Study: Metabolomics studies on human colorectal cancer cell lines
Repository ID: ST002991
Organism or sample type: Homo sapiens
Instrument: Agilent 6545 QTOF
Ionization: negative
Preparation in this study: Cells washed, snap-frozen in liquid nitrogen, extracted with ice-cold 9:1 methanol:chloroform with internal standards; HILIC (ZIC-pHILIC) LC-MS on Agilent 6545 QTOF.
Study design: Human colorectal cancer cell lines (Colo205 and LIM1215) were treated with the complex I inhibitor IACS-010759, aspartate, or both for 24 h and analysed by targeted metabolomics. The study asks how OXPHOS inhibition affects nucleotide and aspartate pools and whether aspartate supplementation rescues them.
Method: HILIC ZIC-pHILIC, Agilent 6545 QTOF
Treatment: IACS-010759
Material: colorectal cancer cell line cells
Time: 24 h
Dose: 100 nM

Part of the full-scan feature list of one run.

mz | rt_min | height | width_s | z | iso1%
890.584 | 3.50 | 2.3e3 | 6 | - | -
303.173 | 3.50 | 2.2e3 | 4 | - | -
303.232 | 3.51 | 9.8e3 | 32 | - | -
241.216 | 3.51 | 5.7e3 | 25 | - | -
322.222 | 3.51 | 4.6e3 | 26 | - | -
271.226 | 3.51 | 4.3e3 | 25 | - | -
370.276 | 3.51 | 4.3e3 | 37 | - | -
301.236 | 3.51 | 3.9e3 | 20 | - | -
740.554 | 3.51 | 2.5e3 | 4 | - | -
480.969 | 3.51 | 2.1e3 | 10 | - | -
194.988 | 3.52 | 9.2e3 | 87 | - | -
60.994 | 3.52 | 5.3e3 | 45 | - | -
256.254 | 3.52 | 5.1e3 | 37 | - | -
388.155 | 3.52 | 4.2e3 | 36 | - | -
494.993 | 3.52 | 4.1e3 | 11 | - | -
530.490 | 3.52 | 3.0e3 | 5 | - | -
313.271 | 3.52 | 3.0e3 | 24 | - | -
207.157 | 3.52 | 2.7e3 | 5 | - | -
271.247 | 3.52 | 2.6e3 | 7 | - | -
840.531 | 3.52 | 2.4e3 | 5 | - | -
385.256 | 3.52 | 2.3e3 | 10 | - | -
279.178 | 3.54 | 7.9e3 | 20 | - | -
209.085 | 3.54 | 4.3e3 | 14 | - | -
225.184 | 3.54 | 3.9e3 | 32 | - | -
415.268 | 3.54 | 3.8e3 | 31 | - | -
327.143 | 3.54 | 3.0e3 | 11 | - | -
272.122 | 3.54 | 2.5e3 | 8 | - | -
209.103 | 3.54 | 2.4e3 | 7 | - | -
384.270 | 3.54 | 2.3e3 | 5 | - | -
235.170 | 3.55 | 1.0e4 | 20 | - | -
794.950 | 3.55 | 4.8e3 | 91 | - | -
341.190 | 3.55 | 4.4e3 | 10 | - | -
758.558 | 3.55 | 2.6e3 | 4 | - | -
686.513 | 3.55 | 2.4e3 | 9 | - | -
337.201 | 3.56 | 4.8e3 | 45 | - | -
89.025 | 3.56 | 4.6e3 | 43 | - | -
563.578 | 3.56 | 4.4e3 | 6 | - | -
118.016 | 3.56 | 3.3e3 | 72 | - | -
220.164 | 3.56 | 3.0e3 | 16 | - | -
342.240 | 3.56 | 3.0e3 | 7 | - | -
